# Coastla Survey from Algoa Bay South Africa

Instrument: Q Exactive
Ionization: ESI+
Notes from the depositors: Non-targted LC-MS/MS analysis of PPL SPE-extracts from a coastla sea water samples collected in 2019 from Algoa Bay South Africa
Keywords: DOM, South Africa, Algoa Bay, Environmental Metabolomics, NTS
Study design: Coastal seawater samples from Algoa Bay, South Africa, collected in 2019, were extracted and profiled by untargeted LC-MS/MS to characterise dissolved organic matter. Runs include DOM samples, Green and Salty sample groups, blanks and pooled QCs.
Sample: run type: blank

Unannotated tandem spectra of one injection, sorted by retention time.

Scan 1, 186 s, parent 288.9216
[90.977 | 1000; 220.934 | 352; 237.908 | 36]

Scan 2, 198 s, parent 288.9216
[90.977 | 1000; 220.934 | 346; 237.908 | 37]

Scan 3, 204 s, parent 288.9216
[90.977 | 1000; 220.935 | 360; 237.908 | 26]

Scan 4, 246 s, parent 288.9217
[90.977 | 1000; 220.935 | 348; 242.907 | 22; 271.151 | 41]

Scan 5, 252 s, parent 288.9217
[90.977 | 1000; 220.935 | 379; 271.152 | 59]

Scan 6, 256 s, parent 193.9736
[111.969 | 230; 130.017 | 372; 135.044 | 1000; 142.978 | 160; 149.096 | 117; 152.070 | 101; 152.947 | 254; 153.054 | 187; 162.054 | 111; 166.122 | 173; 170.957 | 327; 170.972 | 178; 176.070 | 206; 176.107 | 271; 193.973 | 100]

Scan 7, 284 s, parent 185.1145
[84.960 | 1000; 102.971 | 239; 107.086 | 35; 120.981 | 118; 121.101 | 33; 125.096 | 24; 125.986 | 107; 143.997 | 210; 149.096 | 41; 162.007 | 47; 167.107 | 22; 185.115 | 187]

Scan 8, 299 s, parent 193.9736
[105.034 | 265; 111.969 | 159; 129.957 | 65; 130.017 | 255; 135.044 | 1000; 148.111 | 96; 152.070 | 189; 152.947 | 306; 166.122 | 70; 170.958 | 301; 170.972 | 159; 176.107 | 199; 177.127 | 71]

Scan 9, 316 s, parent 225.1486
[81.070 | 33; 93.070 | 47; 95.086 | 58; 97.065 | 29; 99.044 | 164; 99.081 | 31; 107.086 | 57; 109.065 | 35; 109.101 | 39; 119.085 | 76; 121.065 | 45; 121.101 | 46; 123.081 | 41; 127.076 | 30; 135.080 | 40; 137.096 | 258; 142.918 | 34; 147.081 | 43; 147.117 | 65; 149.096 | 173; 160.929 | 94; 165.091 | 41; 165.127 | 71; 179.107 | 46; 189.128 | 153; 207.102 | 33; 207.138 | 1000; 225.146 | 638]

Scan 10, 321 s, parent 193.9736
[83.975 | 75; 111.968 | 115; 130.017 | 398; 135.044 | 1000; 149.060 | 100; 152.070 | 126; 152.106 | 107; 152.947 | 314; 170.957 | 248; 170.971 | 99; 176.070 | 154; 176.106 | 267]

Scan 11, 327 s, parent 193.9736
[111.969 | 109; 130.017 | 474; 135.044 | 1000; 135.879 | 87; 141.971 | 106; 142.978 | 92; 152.107 | 85; 152.947 | 329; 160.981 | 96; 166.123 | 102; 170.958 | 289; 170.972 | 136; 176.071 | 129; 176.107 | 171]

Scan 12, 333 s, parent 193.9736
[107.050 | 135; 111.969 | 238; 130.017 | 407; 135.044 | 1000; 141.971 | 122; 142.978 | 96; 152.947 | 280; 166.085 | 106; 166.122 | 101; 170.958 | 375; 170.973 | 154; 176.070 | 87; 176.107 | 314]

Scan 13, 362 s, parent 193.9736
[102.022 | 80; 111.917 | 72; 111.969 | 162; 129.979 | 80; 130.017 | 423; 135.044 | 1000; 141.971 | 158; 148.112 | 166; 149.060 | 86; 152.071 | 129; 152.947 | 277; 166.122 | 116; 170.957 | 287; 170.972 | 147; 176.107 | 168]

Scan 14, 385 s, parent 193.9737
[102.022 | 164; 104.139 | 82; 107.050 | 121; 111.968 | 108; 130.016 | 387; 135.044 | 1000; 148.076 | 133; 148.112 | 125; 152.948 | 350; 166.122 | 102; 170.958 | 305; 170.972 | 92; 176.070 | 139; 176.107 | 145]

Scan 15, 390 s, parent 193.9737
[102.022 | 102; 107.001 | 86; 107.049 | 107; 111.969 | 90; 130.017 | 497; 131.086 | 66; 135.044 | 1000; 141.970 | 82; 148.076 | 104; 148.112 | 152; 149.059 | 87; 152.947 | 320; 166.122 | 73; 170.957 | 360; 170.971 | 168; 176.079 | 97; 176.107 | 212]

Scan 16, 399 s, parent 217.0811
[80.948 | 1000; 90.977 | 229; 95.086 | 27; 97.065 | 48; 134.887 | 28; 157.042 | 23; 157.102 | 28; 164.152 | 70; 175.077 | 20; 182.162 | 33; 189.092 | 20; 189.127 | 24; 217.081 | 788]

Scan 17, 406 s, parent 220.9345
[90.977 | 1000; 119.086 | 30; 133.102 | 36; 147.080 | 23; 147.117 | 23; 161.060 | 22; 161.096 | 53; 161.133 | 33; 163.112 | 22; 165.055 | 27; 175.112 | 47; 175.149 | 21; 177.048 | 29; 179.106 | 24; 189.054 | 24; 203.106 | 21; 206.077 | 55; 207.065 | 89]

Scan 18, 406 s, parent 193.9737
[102.022 | 67; 105.069 | 80; 107.050 | 60; 111.969 | 150; 130.016 | 458; 135.044 | 1000; 142.978 | 105; 148.027 | 74; 148.075 | 111; 148.111 | 86; 152.947 | 178; 166.123 | 126; 170.957 | 253; 170.972 | 125; 176.070 | 81; 176.106 | 128]

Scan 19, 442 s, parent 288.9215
[90.977 | 1000; 215.070 | 22; 220.934 | 401; 226.180 | 180]

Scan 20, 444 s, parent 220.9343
[90.977 | 1000; 95.050 | 30; 105.034 | 300; 119.086 | 22; 133.101 | 29; 145.102 | 20; 161.042 | 47; 161.096 | 49; 161.133 | 23; 163.075 | 103; 163.112 | 24; 175.112 | 33; 175.149 | 23; 203.106 | 28; 203.144 | 22]

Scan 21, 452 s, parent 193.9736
[107.049 | 86; 111.968 | 106; 112.006 | 71; 130.017 | 533; 135.044 | 1000; 142.979 | 78; 148.111 | 101; 152.947 | 255; 166.122 | 76; 170.957 | 293; 170.971 | 109; 176.069 | 85; 176.106 | 160; 193.975 | 116]

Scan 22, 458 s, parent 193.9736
[79.956 | 94; 102.113 | 85; 107.049 | 115; 111.054 | 76; 111.968 | 166; 112.006 | 93; 121.055 | 98; 121.064 | 99; 130.017 | 525; 135.044 | 1000; 142.978 | 106; 148.075 | 79; 148.111 | 245; 149.060 | 130; 152.070 | 101; 152.946 | 289; 166.122 | 157; 170.956 | 200; 170.971 | 175; 176.106 | 275]

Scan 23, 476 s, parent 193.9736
[93.070 | 105; 102.022 | 72; 110.060 | 170; 111.968 | 117; 130.017 | 532; 135.044 | 1000; 138.054 | 159; 148.075 | 135; 149.059 | 76; 152.071 | 121; 152.106 | 125; 152.946 | 113; 160.195 | 78; 170.958 | 146; 176.106 | 281]

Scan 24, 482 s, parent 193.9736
[77.953 | 71; 86.066 | 85; 105.070 | 131; 111.968 | 86; 130.017 | 603; 135.044 | 1000; 138.055 | 94; 148.074 | 121; 148.111 | 99; 152.107 | 133; 152.947 | 274; 170.957 | 267; 170.972 | 177; 176.070 | 140; 176.106 | 202]

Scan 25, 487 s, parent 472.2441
[89.060 | 59; 104.029 | 42; 173.096 | 179; 234.112 | 1000; 272.710 | 49; 316.149 | 51; 352.232 | 57; 427.185 | 488; 457.872 | 55; 472.247 | 90]

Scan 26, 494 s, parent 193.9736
[86.022 | 61; 93.070 | 75; 111.969 | 88; 130.017 | 477; 135.044 | 1000; 148.076 | 70; 152.947 | 178; 166.086 | 69; 170.957 | 242; 170.972 | 91; 176.070 | 84; 176.106 | 112; 176.151 | 101; 182.933 | 65; 193.973 | 71]

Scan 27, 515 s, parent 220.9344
[90.977 | 1000; 95.086 | 20; 119.086 | 35; 131.086 | 24; 133.101 | 38; 137.096 | 42; 147.117 | 33; 157.101 | 24; 161.096 | 60; 161.108 | 22; 161.132 | 21; 165.091 | 24; 175.112 | 68; 179.106 | 42; 193.122 | 171; 203.106 | 49]

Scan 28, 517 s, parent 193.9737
[81.034 | 56; 93.112 | 64; 102.022 | 71; 107.049 | 173; 111.969 | 78; 130.017 | 432; 135.044 | 1000; 148.027 | 90; 148.112 | 84; 152.070 | 124; 152.947 | 184; 170.957 | 283; 176.070 | 141; 176.107 | 106]

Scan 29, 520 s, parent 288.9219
[90.977 | 1000; 220.935 | 350; 220.955 | 23; 242.907 | 24; 256.963 | 178; 270.978 | 89; 271.170 | 21]

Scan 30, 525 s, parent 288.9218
[90.977 | 1000; 220.934 | 407; 256.963 | 105; 270.979 | 69; 271.132 | 22]

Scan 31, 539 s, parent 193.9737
[100.971 | 54; 102.022 | 87; 107.049 | 111; 130.017 | 404; 135.044 | 1000; 148.027 | 56; 148.075 | 67; 152.946 | 95; 165.943 | 65; 166.121 | 94; 170.958 | 122; 170.971 | 79; 176.107 | 130]

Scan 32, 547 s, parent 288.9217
[88.076 | 182; 89.080 | 59; 90.977 | 1000; 95.086 | 25; 106.087 | 42; 220.935 | 344; 228.204 | 130; 243.176 | 22; 271.168 | 29]

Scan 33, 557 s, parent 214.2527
[102.001 | 1000; 214.253 | 140]

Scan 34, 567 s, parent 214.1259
[102.001 | 1000; 214.126 | 484]

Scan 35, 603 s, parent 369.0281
[83.050 | 1000; 83.086 | 28; 91.055 | 24; 95.086 | 46; 107.086 | 31; 111.044 | 22; 115.075 | 40; 119.085 | 31; 147.117 | 26; 163.075 | 36; 173.808 | 25; 175.015 | 134; 183.867 | 25; 200.171 | 29; 227.046 | 88; 257.057 | 199; 313.120 | 968; 324.325 | 259; 369.028 | 792]

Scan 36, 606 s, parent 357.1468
[79.055 | 53; 81.070 | 56; 95.086 | 163; 97.939 | 49; 105.034 | 84; 109.065 | 72; 109.101 | 101; 116.864 | 49; 121.102 | 70; 123.117 | 75; 131.086 | 67; 133.065 | 118; 135.081 | 56; 165.091 | 50; 179.791 | 53; 286.153 | 55; 316.121 | 67; 316.226 | 96; 325.147 | 63; 329.743 | 60; 357.147 | 1000]

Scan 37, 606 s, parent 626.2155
[75.027 | 21; 84.972 | 22; 91.058 | 569; 114.074 | 77; 149.045 | 64; 167.056 | 101; 171.138 | 41; 184.074 | 42; 223.063 | 374; 225.043 | 328; 227.022 | 70; 268.980 | 121; 271.873 | 30; 281.051 | 100; 283.031 | 36; 285.010 | 562; 297.082 | 46; 299.061 | 623; 303.021 | 88; 341.018 | 38; 342.996 | 37; 344.978 | 42; 355.026 | 49; 355.070 | 1000; 359.029 | 363; 371.101 | 267; 373.080 | 109; 429.089 | 130]

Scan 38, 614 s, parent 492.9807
[78.003 | 24; 105.034 | 33; 261.027 | 143; 263.025 | 173; 303.073 | 193; 305.073 | 172; 329.339 | 24; 357.147 | 451; 411.057 | 42; 413.057 | 46; 425.134 | 32; 492.981 | 1000]

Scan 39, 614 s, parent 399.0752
[81.071 | 34; 83.050 | 382; 85.102 | 23; 91.055 | 25; 95.086 | 34; 105.034 | 34; 113.060 | 27; 121.065 | 20; 147.117 | 20; 157.979 | 21; 161.096 | 25; 175.015 | 103; 199.075 | 30; 227.047 | 162; 283.110 | 71; 287.068 | 383; 293.116 | 21; 296.295 | 767; 335.128 | 57; 343.130 | 1000; 357.147 | 47; 358.150 | 390; 371.203 | 72; 399.077 | 604]

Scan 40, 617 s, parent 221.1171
[81.070 | 29; 95.086 | 27; 105.070 | 46; 109.065 | 21; 119.086 | 31; 133.102 | 65; 137.060 | 142; 139.073 | 20; 147.044 | 20; 147.080 | 37; 147.116 | 24; 151.075 | 31; 157.100 | 26; 161.059 | 26; 161.096 | 1000; 161.132 | 28; 165.055 | 684; 175.112 | 282; 179.107 | 524; 193.122 | 51; 203.106 | 241; 221.116 | 699]

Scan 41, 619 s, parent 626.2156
[75.027 | 34; 91.058 | 570; 93.037 | 29; 114.074 | 50; 149.045 | 77; 167.055 | 94; 223.064 | 439; 225.043 | 383; 227.022 | 75; 229.002 | 22; 268.978 | 169; 281.051 | 112; 283.031 | 55; 285.010 | 592; 297.083 | 57; 299.062 | 612; 303.020 | 107; 324.985 | 23; 341.019 | 20; 342.996 | 38; 355.070 | 1000; 359.028 | 362; 371.102 | 249; 373.081 | 104; 429.089 | 164; 445.120 | 50]

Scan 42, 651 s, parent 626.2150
[75.027 | 20; 91.058 | 561; 93.037 | 25; 114.074 | 81; 149.045 | 75; 167.055 | 100; 223.064 | 457; 225.043 | 329; 227.022 | 80; 239.095 | 31; 266.998 | 23; 268.978 | 133; 281.051 | 104; 283.030 | 64; 285.009 | 518; 297.082 | 75; 299.062 | 642; 303.019 | 99; 324.987 | 22; 341.018 | 36; 342.998 | 28; 355.070 | 1000; 359.028 | 367; 371.101 | 259; 373.080 | 105; 429.089 | 148; 445.122 | 33]

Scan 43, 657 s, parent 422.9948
[247.148 | 43; 250.135 | 45; 255.232 | 476; 256.235 | 920; 274.035 | 28; 301.022 | 21; 311.043 | 24; 315.039 | 20; 326.065 | 21; 329.053 | 22; 380.948 | 23; 407.971 | 24; 422.995 | 1000]

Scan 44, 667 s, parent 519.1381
[91.058 | 182; 114.074 | 35; 149.045 | 231; 167.055 | 295; 221.085 | 32; 223.063 | 36; 225.043 | 61; 239.095 | 75; 266.999 | 29; 281.051 | 148; 283.030 | 125; 299.061 | 1000; 344.976 | 192; 359.028 | 87; 415.037 | 102]

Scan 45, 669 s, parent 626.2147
[75.026 | 23; 91.058 | 590; 93.037 | 25; 114.074 | 94; 149.045 | 77; 167.055 | 112; 223.064 | 428; 225.043 | 364; 227.022 | 85; 227.201 | 30; 239.095 | 25; 255.232 | 82; 266.999 | 32; 268.978 | 163; 281.051 | 105; 283.030 | 68; 285.009 | 557; 297.082 | 62; 299.062 | 701; 303.020 | 98; 341.017 | 50; 342.997 | 39; 355.070 | 1000; 359.028 | 367; 371.101 | 259; 373.080 | 124; 429.088 | 141; 445.120 | 31]

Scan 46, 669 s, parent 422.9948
[83.050 | 13; 89.060 | 20; 133.086 | 11; 209.096 | 10; 218.109 | 13; 219.117 | 11; 222.140 | 10; 223.112 | 16; 232.124 | 9; 247.148 | 42; 250.135 | 45; 255.232 | 249; 256.235 | 466; 274.035 | 28; 274.907 | 10; 301.022 | 17; 311.043 | 25; 315.039 | 15; 326.066 | 22; 329.053 | 21; 366.933 | 12; 380.948 | 19; 407.972 | 31; 422.995 | 1000]

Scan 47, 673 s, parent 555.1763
[91.058 | 620; 92.056 | 57; 114.074 | 109; 167.055 | 46; 223.064 | 520; 224.064 | 376; 225.043 | 359; 226.043 | 229; 227.022 | 91; 228.022 | 57; 255.232 | 270; 256.235 | 303; 268.978 | 106; 269.978 | 96; 282.051 | 43; 285.010 | 427; 286.010 | 413; 299.061 | 343; 300.062 | 364; 303.020 | 80; 304.020 | 68; 355.070 | 462; 356.070 | 1000; 360.029 | 43; 371.101 | 124; 372.102 | 275; 373.081 | 59; 374.081 | 126]

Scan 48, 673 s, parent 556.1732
[91.058 | 653; 93.055 | 90; 114.074 | 104; 223.064 | 518; 224.064 | 174; 225.042 | 323; 225.062 | 294; 226.043 | 111; 227.021 | 68; 227.040 | 184; 255.232 | 53; 268.977 | 90; 270.976 | 93; 285.009 | 319; 286.010 | 160; 287.007 | 414; 299.060 | 274; 300.062 | 126; 301.059 | 371; 303.019 | 62; 305.018 | 67; 355.070 | 393; 356.070 | 249; 357.068 | 1000; 371.102 | 115; 372.102 | 77; 373.101 | 291; 375.079 | 147]

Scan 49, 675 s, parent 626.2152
[89.060 | 23; 91.058 | 533; 114.074 | 86; 149.045 | 69; 167.055 | 88; 223.063 | 454; 225.043 | 339; 227.022 | 75; 239.095 | 26; 255.232 | 31; 266.998 | 33; 268.978 | 148; 281.051 | 106; 283.030 | 49; 283.263 | 231; 285.009 | 559; 297.082 | 61; 299.061 | 664; 303.020 | 98; 324.986 | 22; 341.017 | 41; 342.997 | 35; 355.070 | 1000; 359.028 | 339; 371.101 | 249; 373.080 | 122; 429.088 | 133; 445.119 | 33]

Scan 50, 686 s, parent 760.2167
[91.058 | 515; 114.073 | 83; 149.045 | 328; 167.055 | 466; 168.056 | 62; 221.085 | 127; 225.043 | 230; 227.041 | 63; 239.095 | 271; 240.095 | 77; 241.092 | 90; 281.051 | 121; 283.263 | 63; 285.006 | 70; 299.062 | 1000; 300.062 | 354; 301.059 | 501; 344.972 | 102; 346.973 | 124; 355.068 | 93; 357.067 | 86; 359.028 | 266; 360.030 | 148; 361.026 | 239; 415.038 | 72; 416.038 | 66; 417.034 | 105; 431.087 | 72]

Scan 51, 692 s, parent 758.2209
[89.060 | 46; 91.058 | 315; 114.074 | 48; 133.086 | 21; 149.045 | 220; 167.055 | 318; 221.084 | 114; 225.043 | 199; 227.022 | 48; 239.095 | 248; 268.979 | 25; 281.051 | 158; 283.030 | 71; 283.263 | 319; 285.009 | 98; 299.061 | 1000; 324.985 | 27; 341.018 | 41; 342.997 | 39; 344.976 | 154; 355.070 | 123; 359.028 | 374; 415.037 | 138; 429.089 | 104; 503.107 | 51]
